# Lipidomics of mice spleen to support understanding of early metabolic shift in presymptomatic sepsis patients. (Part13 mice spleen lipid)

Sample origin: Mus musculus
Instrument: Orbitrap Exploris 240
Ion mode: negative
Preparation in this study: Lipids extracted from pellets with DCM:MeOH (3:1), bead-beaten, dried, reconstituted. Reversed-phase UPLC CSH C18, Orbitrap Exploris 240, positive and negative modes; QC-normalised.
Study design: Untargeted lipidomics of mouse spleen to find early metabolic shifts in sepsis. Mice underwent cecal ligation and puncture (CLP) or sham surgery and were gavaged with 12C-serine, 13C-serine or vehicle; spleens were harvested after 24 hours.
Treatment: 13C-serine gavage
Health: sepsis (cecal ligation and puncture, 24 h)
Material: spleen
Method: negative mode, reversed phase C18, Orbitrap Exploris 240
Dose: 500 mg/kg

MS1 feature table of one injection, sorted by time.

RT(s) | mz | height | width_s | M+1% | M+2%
32 | 221.842 | 7.8e5 | 4 | - | -
32 | 339.916 | 1.7e5 | 3 | - | -
32 | 492.109 | 1.2e5 | 5 | 30 | 101
33 | 255.822 | 6.8e5 | 3 | - | -
33 | 257.819 | 6.4e5 | 3 | - | -
33 | 209.834 | 4.2e5 | 3 | - | -
33 | 278.828 | 2.4e5 | 2 | - | -
33 | 259.816 | 1.8e5 | 3 | - | -
33 | 221.889 | 1.6e5 | 3 | - | -
33 | 341.913 | 1.5e5 | 2 | - | -
33 | 297.869 | 1.3e5 | 2 | - | -
33 | 223.840 | 1.2e5 | 7 | - | -
33 | 299.866 | 1.2e5 | 3 | - | -
33 | 228.846 | 8.0e5 | 2 | - | -
33 | 242.898 | 7.3e5 | 2 | - | -
33 | 230.843 | 5.8e5 | 2 | - | -
33 | 244.895 | 4.6e5 | 2 | - | -
33 | 242.852 | 1.3e5 | 3 | - | -
33 | 252.927 | 1.1e5 | 3 | - | -
34 | 267.074 | 1.8e5 | 3 | - | -
34 | 224.856 | 1.2e5 | 3 | - | -
35 | 280.952 | 1.6e5 | 3 | - | -
35 | 248.960 | 1.4e5 | 5 | - | -
35 | 226.966 | 1.8e5 | 6 | - | -
35 | 378.918 | 1.7e5 | 6 | - | -
35 | 394.892 | 1.5e5 | 5 | - | -
36 | 221.025 | 3.8e5 | 9 | - | -
36 | 204.974 | 1.7e5 | 8 | - | -
36 | 252.997 | 1.2e5 | 7 | - | -
36 | 239.949 | 1.1e5 | 8 | - | -
37 | 282.989 | 1.9e5 | 5 | - | -
37 | 346.018 | 1.2e5 | 12 | - | -
38 | 328.995 | 8.1e5 | 5 | 11 | 20
38 | 325.017 | 2.4e5 | 5 | - | -
38 | 230.957 | 1.6e5 | 6 | - | -
38 | 291.885 | 1.2e5 | 6 | - | -
38 | 251.966 | 1.0e5 | 5 | - | -
38 | 283.006 | 5.6e5 | 5 | - | -
38 | 339.955 | 5.5e5 | 5 | 17 | -
38 | 342.992 | 5.1e5 | 5 | 22 | 10
38 | 224.027 | 3.7e5 | 5 | 10 | -
38 | 225.008 | 3.3e5 | 5 | - | -
38 | 228.960 | 2.8e5 | 6 | - | -
38 | 255.945 | 1.6e5 | 5 | - | -
38 | 355.009 | 1.5e5 | 4 | - | -
38 | 262.930 | 1.5e5 | 4 | - | -
38 | 260.932 | 1.5e5 | 5 | - | -
38 | 296.987 | 1.2e5 | 5 | - | -
38 | 456.862 | 1.2e5 | 12 | - | -
38 | 524.850 | 1.1e5 | 7 | - | -
38 | 521.981 | 1.1e5 | 3 | - | -
38 | 388.910 | 1.1e5 | 5 | - | -
39 | 309.963 | 7.3e5 | 5 | 15 | 8
39 | 365.903 | 6.6e5 | 5 | 19 | 77
39 | 282.010 | 6.3e5 | 5 | 12 | -
39 | 535.996 | 6.0e5 | 4 | 38 | 25
39 | 459.998 | 5.5e5 | 4 | 37 | 18
39 | 384.000 | 5.2e5 | 4 | 24 | 13
39 | 385.961 | 3.8e5 | 5 | 24 | -
39 | 225.025 | 2.6e5 | 5 | - | -
39 | 299.002 | 2.0e5 | 14 | - | -
39 | 253.015 | 1.8e5 | 5 | - | -
39 | 355.047 | 1.6e5 | 4 | - | -
39 | 373.935 | 1.5e5 | 5 | - | -
39 | 241.039 | 1.5e5 | 4 | - | -
39 | 254.937 | 1.5e5 | 5 | - | -
39 | 297.022 | 1.5e5 | 5 | - | -
39 | 352.933 | 1.3e5 | 4 | - | -
39 | 357.966 | 1.3e5 | 5 | - | -
39 | 431.045 | 1.2e5 | 3 | - | -
39 | 293.900 | 1.1e5 | 5 | - | -
39 | 361.917 | 1.1e5 | 5 | - | -
39 | 507.043 | 1.1e5 | 3 | - | -
39 | 247.963 | 9.9e4 | 4 | - | -
40 | 242.176 | 1.7e5 | 3 | - | -
40 | 319.080 | 1.3e5 | 5 | - | -
40 | 327.015 | 1.2e5 | 5 | - | -
40 | 424.995 | 1.2e5 | 3 | - | -
40 | 369.898 | 1.1e5 | 5 | - | -
40 | 490.993 | 1.2e5 | 5 | - | -
40 | 349.917 | 1.1e5 | 5 | - | -
41 | 610.016 | 1.2e5 | 4 | 52 | -
42 | 439.922 | 2.9e5 | 7 | - | -
42 | 205.840 | 2.0e5 | 8 | - | -
42 | 401.951 | 1.4e5 | 3 | - | -
42 | 321.059 | 1.0e5 | 3 | - | -
43 | 441.919 | 2.2e5 | 7 | - | -
43 | 426.952 | 1.5e5 | 3 | - | -
43 | 684.033 | 1.0e5 | 4 | - | -
43 | 255.770 | 9.9e4 | 5 | - | -
44 | 302.961 | 7.7e5 | 5 | - | -
44 | 323.969 | 5.1e5 | 4 | - | -
44 | 267.002 | 2.1e5 | 4 | - | -
44 | 325.967 | 2.1e5 | 3 | - | -
44 | 304.958 | 1.6e5 | 5 | - | -
44 | 261.070 | 1.3e5 | 4 | - | -
44 | 461.019 | 1.2e5 | 6 | - | -
44 | 269.000 | 9.9e4 | 4 | - | -
44 | 298.047 | 7.3e5 | 3 | - | -
44 | 574.038 | 7.2e5 | 4 | 25 | 106
44 | 381.987 | 7.0e5 | 5 | - | -
44 | 299.044 | 4.9e5 | 3 | - | -
44 | 374.245 | 4.6e5 | 3 | - | -
44 | 420.250 | 4.4e5 | 3 | - | -
44 | 351.034 | 2.2e5 | 3 | - | -
44 | 456.992 | 1.9e5 | 4 | - | -
44 | 378.950 | 1.9e5 | 5 | - | -
44 | 529.166 | 1.7e5 | 5 | - | -
44 | 395.005 | 1.6e5 | 3 | - | -
44 | 508.876 | 1.5e5 | 19 | - | -
44 | 670.251 | 1.4e5 | 5 | - | -
44 | 353.031 | 1.2e5 | 3 | - | -
44 | 269.131 | 1.1e5 | 5 | - | -
45 | 297.107 | 8.5e5 | 3 | - | -
45 | 530.042 | 8.4e5 | 5 | 44 | -
45 | 339.056 | 5.1e5 | 5 | 27 | -
45 | 538.061 | 4.9e5 | 4 | 42 | 68
45 | 487.112 | 4.0e5 | 3 | - | -
45 | 226.007 | 3.3e5 | 3 | - | -
45 | 315.058 | 3.0e5 | 3 | - | -
45 | 339.074 | 2.2e5 | 3 | - | -
45 | 400.945 | 2.2e5 | 3 | - | -
45 | 384.949 | 2.2e5 | 4 | - | -
45 | 227.005 | 2.0e5 | 3 | - | -
45 | 400.972 | 1.9e5 | 5 | - | -
45 | 426.933 | 1.6e5 | 3 | - | -
45 | 248.900 | 1.5e5 | 14 | - | -
45 | 476.012 | 1.5e5 | 5 | - | -
45 | 230.766 | 1.4e5 | 13 | - | -
45 | 353.013 | 1.3e5 | 5 | - | -
45 | 435.173 | 1.2e5 | 3 | - | -
46 | 203.087 | 7.7e5 | 5 | - | -
46 | 608.036 | 7.4e5 | 5 | 54 | -
46 | 240.059 | 7.3e5 | 3 | - | -
46 | 399.035 | 7.1e5 | 6 | 30 | -
46 | 241.056 | 5.1e5 | 5 | - | -
46 | 338.984 | 3.8e5 | 5 | - | -
46 | 502.859 | 2.8e5 | 20 | - | -
46 | 398.037 | 2.6e5 | 6 | - | -
46 | 427.989 | 2.0e5 | 5 | - | -
46 | 417.961 | 1.9e5 | 8 | - | -
46 | 465.982 | 1.5e5 | 5 | - | -
46 | 227.494 | 1.2e5 | 6 | - | -
46 | 338.060 | 1.2e5 | 4 | - | -
46 | 308.907 | 1.1e5 | 35 | - | -
46 | 359.022 | 9.8e4 | 5 | - | -
46 | 405.011 | 7.9e5 | 5 | 27 | 20
46 | 327.034 | 6.8e5 | 6 | 29 | 69
46 | 371.041 | 5.3e5 | 5 | - | -
46 | 449.951 | 4.5e5 | 3 | - | -
46 | 434.872 | 2.9e5 | 24 | - | -
46 | 451.969 | 2.6e5 | 6 | - | -
46 | 203.074 | 2.3e5 | 7 | - | -
46 | 451.949 | 2.0e5 | 5 | - | -
46 | 447.058 | 1.9e5 | 4 | - | -
46 | 518.058 | 1.7e5 | 6 | - | -
46 | 201.071 | 1.5e5 | 7 | - | -
46 | 321.904 | 1.5e5 | 9 | - | -
46 | 459.980 | 1.4e5 | 6 | - | -
46 | 418.894 | 1.3e5 | 14 | - | -
46 | 441.940 | 1.1e5 | 5 | - | -
47 | 396.959 | 6.6e5 | 5 | 25 | -
47 | 328.955 | 4.9e5 | 6 | - | -
47 | 377.947 | 4.9e5 | 5 | - | -
47 | 265.148 | 3.9e5 | 4 | - | -
47 | 330.953 | 2.2e5 | 5 | - | -
47 | 329.964 | 1.9e5 | 5 | - | -
47 | 294.885 | 1.9e5 | 39 | - | -
47 | 423.016 | 1.9e5 | 5 | - | -
47 | 382.987 | 1.4e5 | 4 | - | -
47 | 365.090 | 1.4e5 | 4 | - | -
47 | 367.918 | 6.8e5 | 5 | 19 | -
47 | 386.931 | 4.0e5 | 4 | - | -
47 | 297.153 | 2.8e5 | 6 | - | -
47 | 361.929 | 2.2e5 | 7 | - | -
47 | 388.927 | 1.9e5 | 6 | - | -
47 | 370.044 | 1.5e5 | 6 | - | -
47 | 399.053 | 1.3e5 | 3 | - | -
47 | 638.833 | 1.3e5 | 13 | - | -
47 | 368.006 | 1.1e5 | 5 | - | -
48 | 682.055 | 1.3e5 | 5 | - | -
48 | 310.870 | 1.2e5 | 22 | - | -
49 | 234.761 | 1.2e5 | 21 | - | -
49 | 399.901 | 7.1e5 | 4 | 26 | 109
49 | 429.987 | 5.5e5 | 3 | 25 | -
49 | 451.016 | 5.2e5 | 3 | - | -
49 | 415.086 | 5.0e5 | 3 | 20 | -
49 | 603.991 | 4.9e5 | 3 | 41 | 72
49 | 391.963 | 3.6e5 | 3 | - | -
49 | 371.065 | 3.6e5 | 5 | 39 | -
49 | 487.993 | 3.6e5 | 7 | - | -
49 | 417.046 | 3.3e5 | 3 | - | -
49 | 413.923 | 3.0e5 | 3 | - | -
49 | 285.065 | 2.8e5 | 3 | - | -
49 | 403.895 | 2.6e5 | 4 | - | -
49 | 469.941 | 2.5e5 | 3 | - | -
49 | 469.021 | 2.3e5 | 3 | - | -
49 | 401.993 | 2.1e5 | 4 | - | -
49 | 612.023 | 2.0e5 | 3 | - | -
49 | 407.933 | 2.0e5 | 4 | - | -
49 | 283.067 | 2.0e5 | 3 | - | -
49 | 367.988 | 1.9e5 | 6 | - | -
49 | 434.011 | 1.6e5 | 3 | - | -
49 | 432.936 | 1.5e5 | 3 | - | -
49 | 445.041 | 1.4e5 | 3 | - | -
49 | 393.961 | 1.3e5 | 3 | - | -
49 | 607.987 | 1.3e5 | 3 | - | -
49 | 422.908 | 1.3e5 | 2 | - | -
49 | 493.063 | 1.3e5 | 3 | - | -
49 | 378.857 | 1.0e5 | 21 | - | -
50 | 459.912 | 2.2e5 | 3 | - | -
50 | 461.909 | 1.5e5 | 3 | - | -
50 | 471.938 | 1.1e5 | 4 | - | -
51 | 477.964 | 5.2e5 | 7 | 38 | 66
51 | 336.025 | 4.4e5 | 3 | - | -
51 | 327.993 | 4.2e5 | 3 | - | -
51 | 530.086 | 3.6e5 | 3 | - | -
51 | 494.109 | 1.6e5 | 3 | - | -
51 | 512.164 | 1.6e5 | 3 | - | -
51 | 346.054 | 1.5e5 | 3 | - | -
51 | 309.174 | 1.2e5 | 3 | - | -
51 | 414.995 | 1.1e5 | 6 | - | -
51 | 325.996 | 4.7e5 | 3 | - | -
52 | 652.062 | 7.4e5 | 3 | - | -
52 | 311.169 | 4.7e5 | 8 | 22 | -
52 | 642.033 | 3.9e5 | 3 | 49 | 70
52 | 623.109 | 3.3e5 | 3 | - | -
52 | 568.129 | 2.5e5 | 3 | - | -
52 | 513.941 | 1.2e5 | 10 | - | -
53 | 470.978 | 7.2e5 | 3 | 33 | -
53 | 606.057 | 6.7e5 | 3 | 46 | 30
53 | 445.976 | 6.0e5 | 4 | 35 | -
53 | 451.966 | 5.7e5 | 4 | 25 | -
53 | 497.954 | 4.9e5 | 4 | 32 | 63
53 | 299.026 | 3.7e5 | 5 | 26 | -
53 | 479.030 | 3.5e5 | 4 | 27 | 18
53 | 473.054 | 3.4e5 | 4 | - | -
53 | 456.005 | 3.4e5 | 4 | 32 | -
53 | 651.122 | 2.9e5 | 2 | - | -
53 | 396.001 | 2.9e5 | 3 | - | -
53 | 401.052 | 2.8e5 | 3 | - | -
53 | 525.988 | 2.6e5 | 5 | - | -
53 | 445.060 | 2.5e5 | 3 | - | -
53 | 697.127 | 2.3e5 | 2 | - | -
53 | 433.042 | 2.1e5 | 3 | - | -
53 | 421.226 | 1.9e5 | 4 | - | -
53 | 461.037 | 1.9e5 | 7 | - | -
53 | 540.002 | 1.5e5 | 2 | - | -
53 | 314.079 | 1.4e5 | 3 | - | -
53 | 442.025 | 1.3e5 | 3 | - | -
53 | 604.106 | 1.2e5 | 3 | - | -
53 | 369.228 | 1.1e5 | 5 | - | -
53 | 679.081 | 1.1e5 | 3 | - | -
53 | 483.946 | 1.0e5 | 3 | - | -
53 | 491.979 | 1.0e5 | 5 | - | -
53 | 460.949 | 4.7e5 | 4 | 37 | 63
53 | 507.983 | 3.6e5 | 4 | 37 | 25
53 | 497.034 | 3.5e5 | 4 | 22 | -
53 | 515.959 | 1.9e5 | 3 | - | -
53 | 403.048 | 1.8e5 | 3 | - | -
54 | 489.014 | 2.4e5 | 4 | - | -
55 | 666.060 | 6.7e5 | 3 | 48 | 38
55 | 297.047 | 3.3e5 | 6 | - | -
55 | 387.037 | 1.3e5 | 3 | - | -
55 | 427.922 | 2.5e5 | 3 | - | -
55 | 210.012 | 1.6e5 | 3 | - | -
55 | 431.961 | 1.6e5 | 4 | - | -
55 | 456.963 | 1.5e5 | 3 | - | -
55 | 446.934 | 1.5e5 | 3 | - | -
55 | 211.010 | 1.4e5 | 3 | - | -
55 | 592.041 | 1.0e5 | 3 | - | -
56 | 232.764 | 1.5e5 | 20 | - | -
57 | 207.837 | 2.7e5 | 16 | - | -
57 | 473.074 | 1.8e5 | 4 | - | -
57 | 562.315 | 1.0e5 | 3 | - | -
58 | 205.840 | 2.6e5 | 14 | - | -
58 | 225.025 | 2.1e5 | 5 | - | -
58 | 293.179 | 1.2e5 | 5 | - | -
58 | 475.035 | 1.1e5 | 3 | - | -
59 | 402.974 | 1.2e5 | 4 | - | -
59 | 742.288 | 1.4e5 | 5 | 35 | -
59 | 501.100 | 1.4e5 | 5 | 31 | -
60 | 680.318 | 1.2e5 | 3 | - | -
61 | 538.315 | 4.9e5 | 6 | 26 | -
61 | 474.998 | 2.2e5 | 5 | - | -
61 | 499.944 | 2.1e5 | 3 | - | -
61 | 551.984 | 1.8e5 | 6 | 33 | 52
61 | 313.078 | 8.1e5 | 5 | 21 | 15
61 | 507.975 | 5.7e5 | 4 | 36 | 52
61 | 562.012 | 1.9e5 | 6 | 50 | 30
61 | 359.084 | 1.4e5 | 5 | - | -
61 | 261.892 | 1.1e5 | 5 | - | -
62 | 493.242 | 3.9e5 | 28 | 31 | -
62 | 518.004 | 3.7e5 | 4 | 46 | -
62 | 654.236 | 1.4e5 | 4 | - | -
62 | 592.265 | 1.4e5 | 5 | - | -
62 | 252.997 | 1.2e5 | 26 | - | -
62 | 371.066 | 1.1e5 | 4 | - | -
63 | 533.998 | 5.2e5 | 4 | - | -
63 | 656.318 | 4.5e5 | 3 | 28 | -
63 | 718.288 | 4.2e5 | 3 | 37 | -
63 | 221.025 | 4.2e5 | 30 | - | -
63 | 786.275 | 2.1e5 | 3 | - | -
63 | 528.309 | 1.9e5 | 4 | - | -
63 | 578.301 | 1.7e5 | 6 | - | -
63 | 640.293 | 1.4e5 | 3 | - | -
63 | 848.245 | 1.1e5 | 4 | - | -
63 | 525.965 | 8.1e5 | 3 | 27 | -
63 | 425.053 | 3.2e5 | 4 | 37 | 72
63 | 517.935 | 2.8e5 | 3 | - | -
63 | 477.050 | 1.2e5 | 4 | - | -
63 | 724.306 | 1.2e5 | 3 | - | -
64 | 203.087 | 5.0e5 | 5 | - | -
64 | 203.074 | 2.5e5 | 3 | - | -
64 | 826.118 | 1.6e5 | 4 | 70 | -
64 | 201.071 | 1.4e5 | 5 | - | -
64 | 762.275 | 1.2e5 | 5 | - | -
64 | 582.002 | 8.5e5 | 4 | 40 | 27
64 | 515.958 | 6.9e5 | 6 | 28 | -
64 | 517.968 | 6.3e5 | 4 | 42 | 28
64 | 519.995 | 5.7e5 | 4 | 45 | -
64 | 553.048 | 5.2e5 | 5 | 33 | 32
64 | 530.024 | 4.3e5 | 5 | 43 | -
64 | 544.997 | 4.3e5 | 5 | 46 | -
64 | 814.061 | 4.0e5 | 3 | 71 | -
64 | 865.091 | 3.8e5 | 3 | - | -
64 | 864.089 | 3.6e5 | 3 | - | -
64 | 547.073 | 3.5e5 | 5 | 48 | -
64 | 866.086 | 3.4e5 | 3 | - | -
64 | 845.164 | 3.3e5 | 3 | 51 | -
64 | 694.288 | 2.7e5 | 4 | 48 | -
64 | 632.318 | 2.7e5 | 5 | - | -
64 | 475.071 | 2.6e5 | 4 | 32 | 106
64 | 519.078 | 2.4e5 | 5 | - | -
64 | 600.007 | 2.4e5 | 5 | 45 | -
64 | 571.054 | 2.3e5 | 5 | 40 | -
64 | 470.020 | 1.6e5 | 4 | - | -
64 | 504.310 | 1.3e5 | 3 | - | -
64 | 614.020 | 1.3e5 | 4 | 56 | -
64 | 818.288 | 1.3e5 | 3 | - | -
64 | 624.049 | 1.3e5 | 4 | - | -
64 | 616.292 | 1.2e5 | 4 | - | -
64 | 547.939 | 1.1e5 | 5 | - | -
64 | 475.053 | 9.9e4 | 5 | - | -
64 | 471.020 | 9.9e4 | 3 | - | -
65 | 614.346 | 5.3e5 | 4 | 29 | -
65 | 497.910 | 3.3e5 | 5 | 24 | 69
65 | 534.969 | 2.4e5 | 5 | 55 | -
65 | 630.237 | 2.2e5 | 3 | - | -
65 | 568.265 | 1.9e5 | 3 | - | -
65 | 546.074 | 1.8e5 | 3 | - | -
65 | 208.977 | 1.0e5 | 10 | - | -
65 | 848.164 | 9.8e4 | 3 | - | -
66 | 319.228 | 1.8e5 | 5 | - | -
66 | 549.010 | 1.6e5 | 4 | - | -
67 | 476.278 | 5.6e5 | 6 | 26 | -
68 | 526.294 | 4.0e5 | 3 | 34 | -
68 | 533.059 | 2.2e5 | 8 | 45 | -
68 | 562.013 | 2.0e5 | 4 | - | -
68 | 553.980 | 1.1e5 | 5 | 53 | -
68 | 219.845 | 6.3e5 | 20 | - | -
68 | 658.230 | 1.1e5 | 3 | - | -
69 | 261.892 | 1.1e5 | 18 | - | -
70 | 217.866 | 1.7e5 | 18 | - | -
70 | 609.038 | 1.1e5 | 3 | 46 | 30
70 | 590.346 | 4.4e5 | 5 | 30 | 8
71 | 554.289 | 1.8e5 | 3 | 36 | -
72 | 229.920 | 1.1e5 | 18 | - | -
72 | 209.834 | 9.9e4 | 17 | - | -
72 | 207.837 | 3.1e5 | 14 | - | -
72 | 205.840 | 3.0e5 | 14 | - | -
72 | 225.897 | 1.2e5 | 34 | - | -
73 | 221.842 | 4.1e5 | 19 | - | -
74 | 549.053 | 3.6e5 | 3 | 41 | 28
74 | 526.294 | 2.0e5 | 5 | 29 | -
74 | 502.294 | 1.5e5 | 4 | 37 | -
74 | 567.980 | 1.4e5 | 4 | 39 | 59
75 | 608.318 | 1.6e5 | 3 | - | -
75 | 557.955 | 1.3e5 | 4 | 49 | 79
75 | 530.982 | 1.1e5 | 5 | 30 | 29
76 | 497.946 | 8.4e5 | 4 | 37 | 76
76 | 283.031 | 4.6e5 | 4 | - | -
76 | 501.941 | 1.8e5 | 4 | 36 | 12
76 | 371.066 | 1.1e5 | 5 | 34 | 18
76 | 284.031 | 1.1e5 | 4 | - | -
77 | 215.868 | 2.4e5 | 18 | - | -
77 | 473.282 | 2.1e5 | 5 | 35 | -
77 | 489.278 | 1.2e5 | 4 | 35 | -
78 | 616.362 | 6.0e5 | 5 | 37 | 8
79 | 255.233 | 9.7e4 | 4 | - | -
80 | 515.956 | 2.3e5 | 6 | 48 | -
80 | 346.018 | 1.6e5 | 32 | - | -
80 | 634.333 | 1.2e5 | 4 | - | -
80 | 562.012 | 5.6e5 | 3 | 39 | 27
80 | 587.959 | 5.0e5 | 3 | 48 | 88
80 | 579.063 | 3.9e5 | 3 | 42 | 29
80 | 608.318 | 3.5e5 | 5 | 29 | -
80 | 426.030 | 3.4e5 | 4 | 29 | 75
80 | 436.060 | 3.0e5 | 3 | - | -
80 | 519.997 | 2.3e5 | 10 | 39 | -
